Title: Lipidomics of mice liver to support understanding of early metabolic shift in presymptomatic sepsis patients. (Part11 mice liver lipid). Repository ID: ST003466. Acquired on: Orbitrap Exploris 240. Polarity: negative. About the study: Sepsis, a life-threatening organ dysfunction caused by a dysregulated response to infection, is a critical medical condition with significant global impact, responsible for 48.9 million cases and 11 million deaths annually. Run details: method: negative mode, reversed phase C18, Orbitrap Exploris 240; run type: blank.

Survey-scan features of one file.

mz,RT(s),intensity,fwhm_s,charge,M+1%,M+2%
380.159,1137,2.5e4,10,-,-,-
643.788,1138,3.7e4,34,-,-,-
264.934,1138,3.1e4,39,-,-,-
607.328,1138,3.0e4,25,-,-,-
735.845,1138,2.9e4,9,-,-,-
544.861,1139,3.6e4,17,-,-,-
705.820,1139,2.9e4,8,-,-,-
641.852,1139,2.6e4,5,-,-,-
519.838,1139,4.3e4,35,-,-,-
383.143,1139,3.6e4,33,-,-,-
297.869,1139,2.5e4,16,-,-,-
622.878,1140,5.1e4,9,-,-,-
293.178,1140,4.6e4,29,-,-,-
762.773,1140,4.5e4,107,-,-,-
934.783,1140,3.4e4,10,-,-,-
546.931,1140,3.0e4,7,-,-,-
422.230,1141,2.9e4,18,-,-,-
577.798,1141,2.7e4,16,-,-,-
876.822,1141,2.6e4,5,-,-,-
877.836,1142,4.4e4,22,-,-,-
298.156,1142,3.1e4,16,-,-,-
461.116,1142,2.8e4,17,-,-,-
510.844,1142,2.7e4,9,-,-,-
593.122,1143,3.6e4,26,-,-,-
359.187,1143,3.0e4,9,-,-,-
488.886,1143,2.9e4,9,-,-,-
305.936,1143,2.6e4,5,-,-,-
394.175,1143,2.7e4,18,-,-,-
305.216,1144,5.2e4,82,-,-,-
924.753,1144,4.0e4,7,-,-,-
216.937,1144,3.9e4,5,-,-,-
764.768,1144,3.6e4,6,-,-,-
369.127,1144,3.4e4,49,-,-,-
218.874,1144,3.0e4,26,-,-,-
511.885,1145,3.1e4,9,-,-,-
443.897,1145,2.8e4,16,-,-,-
247.890,1145,2.8e4,7,-,-,-
597.134,1145,3.2e4,12,-,-,-
205.840,1146,4.1e4,9,-,-,-
410.162,1146,4.0e4,35,-,-,-
476.873,1146,2.7e4,10,-,-,-
407.899,1146,2.6e4,7,-,-,-
359.874,1147,3.6e4,52,-,-,-
394.892,1147,3.3e4,7,-,-,-
612.848,1147,3.1e4,4,-,-,-
588.864,1147,2.5e4,4,-,-,-
512.926,1148,2.5e4,11,-,-,-
602.820,1148,2.5e4,9,-,-,-
478.390,1148,5.2e4,70,-,-,-
478.922,1148,4.0e4,10,-,-,-
302.899,1148,2.9e4,5,-,-,-
375.910,1148,2.7e4,11,-,-,-
494.106,1149,3.3e4,8,-,-,-
642.775,1149,3.2e4,29,-,-,-
356.846,1150,3.3e4,17,-,-,-
303.939,1150,3.2e4,11,-,-,-
656.812,1150,2.6e4,12,-,-,-
424.833,1150,3.9e4,39,-,-,-
492.109,1150,3.2e4,15,-,-,-
510.844,1150,3.0e4,7,-,-,-
206.942,1150,2.8e4,40,-,-,-
205.988,1150,2.7e4,8,-,-,-
305.849,1150,2.5e4,9,-,-,-
702.878,1151,3.0e4,7,-,-,-
637.832,1151,2.5e4,7,-,-,-
732.815,1152,3.5e4,24,-,-,-
468.915,1152,2.7e4,4,-,-,-
322.904,1152,2.5e4,20,-,-,-
475.857,1152,5.1e4,9,-,-,-
247.890,1152,3.1e4,5,-,-,-
303.851,1152,2.6e4,4,-,-,-
612.848,1153,3.5e4,19,-,-,-
735.844,1153,2.8e4,20,-,-,-
237.049,1153,2.7e4,12,-,-,-
664.827,1154,3.9e4,9,-,-,-
656.849,1154,3.4e4,5,-,-,-
643.788,1154,3.8e4,22,-,-,-
619.800,1154,2.7e4,6,-,-,-
842.786,1154,2.6e4,4,-,-,-
452.884,1155,4.7e4,18,-,-,-
528.852,1155,4.4e4,19,-,-,-
282.941,1155,4.3e4,96,-,-,-
575.801,1155,4.2e4,7,-,-,-
274.982,1156,4.7e4,83,-,-,-
815.793,1156,3.9e4,10,-,-,-
585.270,1156,3.2e4,3,-,-,-
316.909,1156,3.0e4,13,-,-,-
642.836,1156,2.6e4,8,-,-,-
451.852,1156,3.5e4,17,-,-,-
318.952,1156,2.9e4,16,-,-,-
303.939,1156,2.8e4,5,-,-,-
254.101,1156,2.7e4,22,-,-,-
256.955,1156,2.6e4,5,-,-,-
934.781,1157,3.0e4,3,-,-,-
748.824,1157,2.7e4,12,-,-,-
593.122,1157,2.7e4,6,-,-,-
205.840,1157,2.6e4,7,-,-,-
614.920,1158,3.7e4,8,-,-,-
422.230,1158,3.5e4,5,-,-,-
492.110,1158,3.4e4,5,-,-,-
869.804,1158,3.1e4,6,-,-,-
462.879,1158,2.5e4,6,-,-,-
844.800,1158,3.9e4,27,-,-,-
311.944,1158,3.1e4,27,-,-,-
344.998,1158,2.5e4,7,-,-,-
418.915,1159,4.3e4,71,-,-,-
307.922,1159,4.2e4,13,-,-,-
667.857,1159,3.9e4,22,-,-,-
367.244,1159,3.9e4,6,-,-,-
255.929,1159,2.5e4,15,-,-,-
644.770,1160,3.0e4,16,-,-,-
506.861,1160,2.6e4,6,-,-,-
448.838,1160,2.6e4,11,-,-,-
666.841,1160,4.1e4,9,-,-,-
495.849,1160,3.5e4,15,-,-,-
859.778,1160,3.0e4,4,-,-,-
588.865,1160,3.0e4,13,-,-,-
631.823,1160,2.8e4,9,-,-,-
518.823,1161,3.2e4,24,-,-,-
764.770,1162,4.3e4,15,-,-,-
607.328,1162,3.6e4,4,-,-,-
478.923,1162,2.7e4,6,-,-,-
419.320,1162,5.2e4,32,-,-,-
516.826,1162,5.1e4,64,-,-,-
436.895,1162,4.1e4,68,-,-,-
732.814,1163,4.6e4,8,-,-,-
494.106,1163,3.3e4,12,-,-,-
454.927,1163,2.8e4,7,-,-,-
206.942,1163,2.8e4,10,-,-,-
715.848,1163,2.5e4,8,-,-,-
898.748,1164,3.4e4,7,-,-,-
264.934,1164,3.3e4,9,-,-,-
710.762,1165,3.1e4,3,-,-,-
247.890,1165,2.9e4,7,-,-,-
510.843,1165,2.9e4,5,-,-,-
574.786,1165,2.5e4,7,-,-,-
370.886,1166,3.9e4,30,-,-,-
667.857,1166,4.3e4,11,-,-,-
511.885,1166,4.0e4,22,-,-,-
356.846,1166,3.3e4,12,-,-,-
654.798,1167,4.9e4,14,-,-,-
475.175,1167,3.5e4,11,-,-,-
207.976,1167,3.3e4,10,-,-,-
349.912,1167,2.9e4,9,-,-,-
381.868,1168,5.2e4,65,-,-,-
365.912,1168,3.4e4,5,-,-,-
309.174,1168,3.9e4,63,-,-,-
424.833,1168,3.7e4,16,-,-,-
926.756,1168,3.5e4,4,-,-,-
475.858,1168,3.0e4,8,-,-,-
611.861,1169,4.9e4,49,-,-,-
734.829,1169,4.8e4,12,-,-,-
665.844,1169,4.6e4,51,-,-,-
857.778,1169,4.1e4,36,-,-,-
512.927,1169,4.0e4,23,-,-,-
462.879,1169,3.6e4,10,-,-,-
802.815,1169,3.0e4,5,-,-,-
711.838,1169,3.0e4,6,-,-,-
877.837,1169,4.0e4,14,-,-,-
344.997,1169,3.8e4,7,-,-,-
300.884,1169,3.6e4,5,-,-,-
507.814,1169,2.8e4,5,-,-,-
554.890,1170,3.7e4,39,-,-,-
417.899,1170,3.7e4,60,-,-,-
746.791,1170,2.8e4,5,-,-,-
229.921,1171,3.8e4,51,-,-,-
580.913,1171,2.9e4,5,-,-,-
698.799,1171,2.8e4,5,-,-,-
531.883,1171,5.7e4,26,-,-,-
790.774,1171,4.8e4,9,-,-,-
590.903,1171,3.3e4,5,-,-,-
492.109,1171,2.7e4,9,-,-,-
793.802,1172,3.4e4,5,-,-,-
669.790,1172,3.4e4,5,-,-,-
910.774,1172,3.0e4,5,-,-,-
614.920,1172,2.9e4,5,-,-,-
642.835,1172,2.7e4,10,-,-,-
271.921,1173,5.4e4,28,-,-,-
868.792,1173,3.8e4,8,-,-,-
451.851,1173,3.8e4,5,-,-,-
711.776,1173,3.5e4,21,-,-,-
597.134,1173,3.5e4,16,-,-,-
935.795,1173,3.0e4,11,-,-,-
248.972,1173,2.6e4,4,-,-,-
232.932,1173,5.1e4,13,-,-,-
656.813,1173,4.1e4,7,-,-,-
422.836,1173,3.8e4,29,-,-,-
575.801,1173,3.5e4,14,-,-,-
504.884,1173,3.5e4,9,-,-,-
298.156,1173,3.4e4,14,-,-,-
354.909,1174,3.9e4,12,-,-,-
512.166,1175,5.2e4,34,-,-,-
546.932,1175,5.0e4,17,-,-,-
666.842,1175,4.2e4,13,-,-,-
583.117,1175,4.1e4,24,-,-,-
424.833,1175,3.7e4,37,-,-,-
801.817,1175,3.6e4,7,-,-,-
724.801,1175,3.5e4,5,-,-,-
521.854,1175,3.1e4,6,-,-,-
569.845,1175,2.9e4,6,-,-,-
